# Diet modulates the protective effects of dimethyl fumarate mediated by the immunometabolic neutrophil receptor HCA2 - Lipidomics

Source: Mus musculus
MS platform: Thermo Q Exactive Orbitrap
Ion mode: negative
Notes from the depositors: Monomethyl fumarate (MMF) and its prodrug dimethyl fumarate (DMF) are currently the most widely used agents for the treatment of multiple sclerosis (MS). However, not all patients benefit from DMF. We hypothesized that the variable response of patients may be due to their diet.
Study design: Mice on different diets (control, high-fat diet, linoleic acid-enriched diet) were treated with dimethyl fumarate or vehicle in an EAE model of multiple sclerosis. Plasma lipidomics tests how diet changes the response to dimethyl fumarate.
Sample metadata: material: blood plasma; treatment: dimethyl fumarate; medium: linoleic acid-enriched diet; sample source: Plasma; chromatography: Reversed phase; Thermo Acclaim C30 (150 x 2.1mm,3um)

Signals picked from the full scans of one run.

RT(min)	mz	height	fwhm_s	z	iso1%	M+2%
7.11	1423.048	2.3e5	9	1	109	-
7.11	843.558	2.2e5	23	-	-	-
7.11	482.429	2.2e5	33	-	-	-
7.11	984.519	1.9e5	44	1	74	-
7.11	851.554	1.7e5	17	-	-	-
7.11	686.476	1.4e5	11	-	-	-
7.11	963.528	9.6e4	30	-	-	-
7.11	362.166	8.0e4	58	-	-	-
7.16	949.512	8.0e5	14	1	52	-
7.16	1017.500	6.4e5	14	1	52	-
7.16	816.501	4.3e5	17	1	31	-
7.16	1446.100	3.3e5	11	1	93	-
7.16	1085.487	3.0e5	14	1	49	-
7.16	735.522	1.9e5	11	-	-	-
7.16	1651.065	1.8e5	11	-	-	-
7.16	759.568	1.7e5	14	-	-	-
7.16	952.476	1.6e5	17	-	-	-
7.16	789.576	1.5e5	14	-	-	-
7.16	939.480	1.4e5	23	-	-	-
7.16	1517.051	1.3e5	11	-	-	-
7.16	1052.508	9.8e4	30	-	-	-
7.16	1031.516	8.8e4	24	-	-	-
7.16	828.556	8.4e4	24	-	-	-
7.16	919.550	8.3e4	14	-	-	-
7.16	1120.494	7.9e4	20	-	-	-
7.16	737.523	7.7e4	24	-	-	-
7.21	1167.700	9.2e5	14	1	69	26
7.21	1474.826	7.1e5	12	1	63	31
7.21	794.499	4.6e5	14	1	44	-
7.21	844.513	4.2e5	14	1	47	-
7.21	884.488	2.5e5	14	1	36	-
7.21	1153.476	1.6e5	20	-	-	-
7.21	1020.463	1.1e5	11	-	-	-
7.21	924.474	9.5e4	20	-	-	-
7.21	678.472	9.4e4	14	-	-	-
7.21	1088.452	7.2e4	12	-	-	-
7.25	934.505	8.4e5	14	1	43	-
7.25	1151.706	8.0e5	12	1	66	26
7.25	1002.492	5.7e5	14	1	50	-
7.25	645.510	5.0e5	12	1	47	-
7.25	1081.699	4.4e5	11	1	59	-
7.25	1127.706	4.0e5	11	1	59	-
7.25	1070.479	3.7e5	14	1	60	-
7.25	1138.467	2.4e5	11	1	46	-
7.25	1568.070	1.7e5	12	-	-	-
7.25	1635.052	1.6e5	12	1	70	-
7.25	1236.689	7.3e4	12	-	-	-
7.30	670.526	1.0e6	11	1	43	13
7.30	716.533	8.5e5	11	1	47	-
7.30	630.477	8.0e5	11	1	40	-
7.30	1396.794	6.2e5	18	1	67	38
7.30	1287.742	2.9e5	11	1	46	-
7.30	873.670	1.7e5	18	1	52	-
7.30	819.517	1.7e5	23	-	-	-
7.30	760.562	1.6e5	20	-	-	-
7.30	812.545	1.5e5	11	-	-	-
7.30	706.504	1.4e5	11	-	-	-
7.30	1464.784	9.8e4	14	1	82	-
7.30	378.153	5.3e4	21	-	-	-
7.35	818.556	5.4e5	22	1	55	16
7.35	760.492	3.3e5	15	1	46	-
7.35	856.515	2.5e5	9	-	-	-
7.35	1696.079	1.2e5	16	-	-	-
7.35	1646.065	1.1e5	16	-	-	-
7.35	719.488	1.1e5	9	-	-	-
7.35	1715.052	9.9e4	19	-	-	-
7.40	592.434	9.3e5	16	1	34	-
7.40	1010.535	8.3e5	16	1	64	22
7.40	481.426	6.1e5	19	1	37	-
7.40	1078.523	5.8e5	16	1	52	-
7.40	815.546	4.9e5	16	-	-	-
7.40	827.554	4.8e5	19	-	-	-
7.40	771.566	3.6e5	22	1	39	-
7.40	1146.510	3.2e5	16	-	-	-
7.40	656.454	3.2e5	12	-	-	-
7.40	1096.494	3.0e5	19	1	58	-
7.40	1654.111	2.2e5	13	1	90	-
7.40	1722.094	2.2e5	9	1	80	-
7.40	720.443	1.8e5	12	1	33	-
7.40	1214.497	1.8e5	16	1	57	-
7.40	927.537	1.6e5	16	1	44	-
7.40	1578.073	1.5e5	12	1	62	-
7.40	888.575	1.3e5	13	-	-	-
7.40	1232.466	1.1e5	13	-	-	-
7.40	479.410	1.1e5	18	-	-	-
7.40	1282.484	9.8e4	12	1	85	-
7.40	711.545	9.4e4	16	-	-	-
7.40	1596.049	8.1e4	12	-	-	-
7.40	918.588	7.4e4	12	-	-	-
7.40	1800.024	7.3e4	25	-	-	-
7.40	1832.051	6.9e4	19	-	-	-
7.40	1000.507	6.8e4	12	-	-	-
7.40	1896.018	6.4e4	19	-	-	-
7.46	721.550	8.8e5	16	1	43	-
7.46	960.519	7.4e5	19	1	63	-
7.46	831.503	5.1e5	19	1	60	-
7.46	1028.507	4.5e5	19	1	61	-
7.46	661.529	4.1e5	16	-	-	-
7.46	1554.074	3.9e5	16	1	83	-
7.46	1604.090	3.7e5	13	1	87	-
7.46	1672.079	3.2e5	13	1	74	-
7.46	1504.058	3.0e5	22	-	-	-
7.46	1690.049	2.7e5	16	1	95	-
7.46	870.585	2.6e5	16	1	62	-
7.46	1622.061	2.5e5	13	1	94	-
7.46	1740.066	2.4e5	13	1	92	-
7.46	1808.050	2.0e5	13	1	75	-
7.46	1164.482	2.0e5	16	1	43	-
7.46	1877.044	1.4e5	19	-	-	-
7.46	864.532	1.3e5	15	-	-	-
7.46	1422.811	1.0e5	13	1	106	-
7.46	1662.064	8.6e4	25	-	-	-
7.46	660.461	7.7e4	13	-	-	-
7.46	910.544	4.9e4	21	-	-	-
7.46	974.535	4.9e4	13	-	-	-
7.46	1092.539	4.1e4	13	-	-	-
7.51	1472.824	9.7e5	16	1	81	-
7.51	901.545	9.6e5	13	1	53	-
7.51	978.491	6.3e5	16	1	60	-
7.51	842.555	5.0e5	13	1	46	-
7.51	1046.478	4.8e5	16	1	56	-
7.51	1114.466	3.4e5	13	1	49	-
7.51	820.514	2.6e5	16	1	32	-
7.51	1572.044	2.3e5	13	1	97	-
7.51	1759.041	1.5e5	13	-	-	-
7.51	969.533	1.4e5	12	-	-	-
7.51	1826.024	1.3e5	22	1	85	-
7.51	884.530	1.3e5	13	-	-	-
7.51	1777.014	1.1e5	13	-	-	-
7.51	1611.048	9.8e4	22	-	-	-
7.51	1894.010	9.2e4	19	-	-	-
7.51	1843.994	7.9e4	19	-	-	-
7.57	1372.794	5.0e5	16	1	77	-
7.57	710.477	4.1e5	12	1	42	-
7.57	696.542	2.1e5	16	-	-	-
7.57	868.571	1.6e5	37	-	-	-
7.61	705.555	5.6e5	12	1	40	-
7.61	781.487	4.2e5	18	1	46	-
7.61	614.482	4.1e5	16	1	41	-
7.61	795.519	3.0e5	16	1	57	27
7.61	833.564	2.0e5	12	-	-	-
7.61	1339.733	1.7e5	12	-	-	-
7.61	1716.064	1.4e5	22	-	-	-
7.61	1530.073	1.3e5	22	1	150	-
7.61	1666.057	1.2e5	22	-	-	-
7.61	498.784	8.6e4	27	-	-	-
7.61	1208.470	8.2e4	12	-	-	-
7.61	745.502	6.7e4	22	-	-	-
7.66	869.533	9.1e5	23	1	38	10
7.66	1271.747	7.8e5	12	1	72	28
7.66	936.520	7.7e5	19	1	67	29
7.66	836.545	6.5e5	12	1	40	-
7.66	924.577	6.0e5	12	1	64	20
7.66	1004.506	4.6e5	19	1	79	28
7.66	907.535	4.5e5	16	-	-	-
7.66	1557.088	4.4e5	12	1	73	-
7.66	700.537	3.1e5	12	-	-	-
7.66	847.597	2.7e5	12	-	-	-
7.66	1489.097	2.4e5	12	1	103	-
7.66	844.571	2.3e5	77	-	-	-
7.66	1648.079	2.3e5	23	1	94	-
7.66	1556.084	2.1e5	29	-	-	-
7.66	1073.492	2.0e5	19	-	-	-
7.66	1580.089	1.9e5	25	1	146	-
7.66	1624.073	1.7e5	29	1	153	-
7.66	1692.059	1.4e5	29	1	156	-
7.66	1226.744	1.3e5	12	-	-	-
7.66	1828.038	1.0e5	22	-	-	-
7.66	1734.047	9.4e4	12	-	-	-
7.66	1830.047	8.7e4	12	-	-	-
7.66	558.461	6.3e4	31	-	-	-
7.72	1054.523	9.9e5	13	1	57	-
7.72	1606.104	6.9e5	16	1	122	-
7.72	1656.122	6.6e5	13	1	114	55
7.72	1122.509	5.1e5	13	1	53	-
7.72	1674.094	4.2e5	16	1	146	-
7.72	864.575	4.0e5	16	1	54	-
7.72	1742.081	3.9e5	9	-	-	-
7.72	1810.067	2.8e5	20	-	-	-
7.72	1190.496	2.4e5	13	-	-	-
7.72	894.587	2.3e5	25	-	-	-
7.72	840.530	2.1e5	16	-	-	-
7.72	1698.092	2.0e5	16	1	85	-
7.72	875.493	2.0e5	16	-	-	-
7.72	841.533	1.8e5	16	-	-	-
7.72	1812.075	1.8e5	31	-	-	-
7.72	1878.050	1.5e5	28	1	125	-
7.72	1760.050	1.3e5	22	1	88	75
7.72	405.189	1.3e5	81	-	-	-
7.72	1784.055	1.3e5	20	-	-	-
7.72	1141.479	1.0e5	12	-	-	-
7.72	2591.580	8.5e4	22	-	-	-
7.72	1543.063	7.4e4	22	-	-	-
7.77	862.562	3.8e5	19	-	-	-
7.77	1630.107	2.5e5	19	1	108	-
7.77	1448.826	2.4e5	12	-	-	-
7.77	976.505	1.9e5	13	-	-	-
7.77	823.598	1.8e5	18	-	-	-
7.77	1766.080	1.8e5	13	-	-	-
7.77	1835.066	1.1e5	16	-	-	-
